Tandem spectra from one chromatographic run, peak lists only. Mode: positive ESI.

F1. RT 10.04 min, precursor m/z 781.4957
114.127 / 14, 175.118 / 14, 246.156 / 3, 398.252 / 8, 781.495 / 100

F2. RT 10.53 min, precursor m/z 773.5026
114.128 / 19, 304.184 / 4, 376.259 / 17, 398.242 / 100, 399.244 / 20, 585.884 / 34, 682.391 / 4, 773.491 / 10

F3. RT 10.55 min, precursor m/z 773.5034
114.127 / 18, 128.143 / 2, 304.183 / 5, 312.696 / 1, 376.259 / 18, 398.242 / 100, 399.245 / 21, 585.885 / 34, 682.391 / 4, 773.493 / 10

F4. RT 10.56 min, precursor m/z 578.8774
114.127 / 67, 115.132 / 5, 175.119 / 8, 246.157 / 5, 376.259 / 61, 391.250 / 100, 578.876 / 29

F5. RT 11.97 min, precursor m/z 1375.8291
299.259 / 21, 422.267 / 17, 440.277 / 100, 879.545 / 41, 1375.827 / 4

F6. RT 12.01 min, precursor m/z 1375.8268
299.258 / 19, 422.267 / 17, 440.276 / 100, 879.544 / 38, 1375.827 / 4

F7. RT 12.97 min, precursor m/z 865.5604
84.081 / 5, 102.091 / 2, 165.102 / 2, 201.124 / 22, 301.139 / 22, 341.216 / 8, 441.232 / 28, 547.420 / 27, 647.438 / 3, 765.548 / 100, 865.563 / 68

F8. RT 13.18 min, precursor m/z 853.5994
84.081 / 5, 100.040 / 4, 165.102 / 2, 168.102 / 28, 186.113 / 18, 201.124 / 40, 267.134 / 39, 283.129 / 11, 285.145 / 100, 369.348 / 12, 385.245 / 4, 451.355 / 3, 485.261 / 16, 569.463 / 8, 853.600 / 50

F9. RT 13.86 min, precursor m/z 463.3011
84.081 / 13, 156.077 / 4, 257.081 / 6, 411.273 / 14, 463.302 / 100

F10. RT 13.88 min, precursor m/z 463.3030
84.081 / 12, 102.091 / 6, 257.081 / 4, 411.276 / 11, 461.283 / 5, 463.302 / 100

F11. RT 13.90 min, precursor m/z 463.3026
84.081 / 11, 102.091 / 5, 156.075 / 3, 257.081 / 4, 357.348 / 5, 411.275 / 11, 419.247 / 4, 463.303 / 100

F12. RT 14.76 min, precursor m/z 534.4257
84.080 / 4, 166.086 / 100, 201.124 / 19, 451.352 / 24

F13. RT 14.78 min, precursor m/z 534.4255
84.081 / 3, 166.086 / 100, 201.124 / 17, 451.352 / 23

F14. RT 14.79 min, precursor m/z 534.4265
84.081 / 4, 166.086 / 100, 201.123 / 19, 451.352 / 25

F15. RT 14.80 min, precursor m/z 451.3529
83.086 / 5, 84.081 / 33, 102.091 / 9, 201.123 / 74, 451.353 / 100

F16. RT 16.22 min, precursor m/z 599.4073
114.128 / 78, 175.120 / 3, 246.156 / 3, 304.183 / 6, 312.698 / 3, 398.260 / 100

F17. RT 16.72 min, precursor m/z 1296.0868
637.305 / 9, 659.287 / 100, 660.289 / 34, 975.458 / 5, 977.936 / 24, 1293.603 / 6

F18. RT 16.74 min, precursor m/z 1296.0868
637.305 / 11, 659.287 / 100, 660.290 / 36, 975.458 / 5, 977.938 / 23, 1293.605 / 6

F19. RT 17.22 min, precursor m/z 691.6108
105.070 / 11, 122.096 / 20, 346.311 / 100

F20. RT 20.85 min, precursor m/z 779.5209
95.086 / 3, 109.102 / 4, 135.117 / 4, 197.082 / 24, 779.520 / 100

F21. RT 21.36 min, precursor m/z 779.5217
95.086 / 4, 197.081 / 13, 777.504 / 37, 779.520 / 100

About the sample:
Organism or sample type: Pseudoalteromonas
MS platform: impact II
Medium: broth
Extract: Lyophilized
Strain: Cnat2-18
Study: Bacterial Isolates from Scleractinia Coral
